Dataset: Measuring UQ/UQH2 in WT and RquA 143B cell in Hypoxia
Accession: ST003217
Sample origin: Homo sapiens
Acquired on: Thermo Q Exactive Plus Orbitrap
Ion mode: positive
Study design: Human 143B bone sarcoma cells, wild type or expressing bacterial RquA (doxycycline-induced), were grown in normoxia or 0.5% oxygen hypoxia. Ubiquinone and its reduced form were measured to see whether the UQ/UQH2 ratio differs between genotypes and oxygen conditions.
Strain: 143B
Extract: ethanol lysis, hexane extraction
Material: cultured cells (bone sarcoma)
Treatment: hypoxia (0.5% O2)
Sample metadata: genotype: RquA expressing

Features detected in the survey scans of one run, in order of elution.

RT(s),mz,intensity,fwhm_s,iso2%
83,854.696,5.6e4,29,-
84,787.372,4.9e4,3,-
84,793.063,4.7e4,2,-
84,650.443,3.6e4,3,-
84,647.457,1.6e5,1,-
84,664.442,1.5e5,1,-
84,680.487,6.5e4,2,-
85,841.716,7.0e4,2,-
85,791.548,7.6e4,1,-
86,664.531,7.5e4,1,-
86,801.656,1.6e5,5,-
86,863.647,6.9e4,3,-
87,791.542,6.2e4,1,-
87,787.372,5.5e4,2,-
87,694.563,5.3e4,1,-
87,845.533,3.8e4,12,-
87,890.673,4.0e4,5,-
87,761.040,3.8e4,1,-
88,765.589,6.0e4,2,-
88,630.624,1.7e5,10,-
88,632.637,1.5e5,10,-
88,634.645,3.9e4,1,-
88,647.458,8.2e4,1,-
89,843.716,5.4e4,3,-
89,787.372,4.3e4,1,-
89,708.561,3.7e4,2,-
89,631.623,5.7e4,6,-
89,841.721,7.6e4,2,-
89,861.514,4.4e4,0,-
89,761.878,6.2e4,11,-
89,847.651,3.6e4,1,-
89,761.039,3.4e4,2,-
90,616.633,3.6e4,2,-
90,741.546,3.8e4,4,-
90,902.561,3.5e4,2,-
90,801.654,1.6e5,3,-
90,863.652,6.8e4,2,-
90,787.372,5.9e4,6,-
90,746.387,5.5e4,4,-
90,788.379,5.2e4,1,-
91,842.675,8.9e4,4,-
91,861.514,4.7e4,1,-
91,645.547,4.5e4,6,-
91,856.580,3.4e4,1,-
91,741.541,3.8e4,2,-
91,663.455,4.3e4,3,-
91,843.732,6.2e4,3,-
91,787.486,4.5e4,2,-
92,751.549,5.8e4,1,-
92,863.665,5.3e4,1,-
92,890.676,3.6e4,2,-
92,842.669,9.5e4,2,-
92,888.536,5.4e4,1,-
92,889.553,3.6e4,2,-
92,717.566,4.4e4,15,-
93,861.496,6.5e4,2,-
93,606.543,5.9e4,1,-
93,787.484,5.5e4,3,-
93,633.639,4.9e4,9,-
93,793.063,4.0e4,7,-
93,801.656,1.4e5,3,-
93,663.444,6.2e4,1,-
94,861.518,5.5e4,2,-
94,885.549,3.4e4,7,-
94,849.667,6.0e4,1,-
94,887.546,7.7e4,1,-
95,647.458,1.7e5,1,-
95,802.065,4.7e4,6,-
95,842.678,1.0e5,2,-
95,751.538,9.3e4,14,-
95,861.517,5.8e4,6,-
95,863.655,8.8e4,7,-
95,861.494,6.9e4,2,-
95,787.303,5.8e4,9,-
95,801.056,5.5e4,3,-
95,804.671,5.0e4,9,-
95,788.054,4.9e4,6,-
95,906.600,3.7e4,1,-
95,888.550,6.6e4,6,-
95,740.534,1.1e5,22,-
95,765.599,7.0e4,11,-
95,876.544,4.0e4,2,-
95,856.577,3.8e4,1,-
95,830.557,3.6e4,6,-
95,780.054,4.1e4,4,-
95,841.695,6.8e4,1,-
96,664.545,9.5e4,1,-
96,630.630,6.1e4,1,-
96,793.064,4.3e4,5,-
96,694.555,5.6e4,9,-
96,846.666,6.4e4,4,-
96,849.661,6.3e4,1,-
96,788.312,5.1e4,5,-
96,847.655,4.0e4,5,-
96,830.684,3.6e4,1,-
96,876.540,3.4e4,1,-
96,794.067,4.6e4,12,-
96,843.712,5.1e4,1,-
97,853.682,9.7e4,47,-
97,629.545,8.5e4,22,-
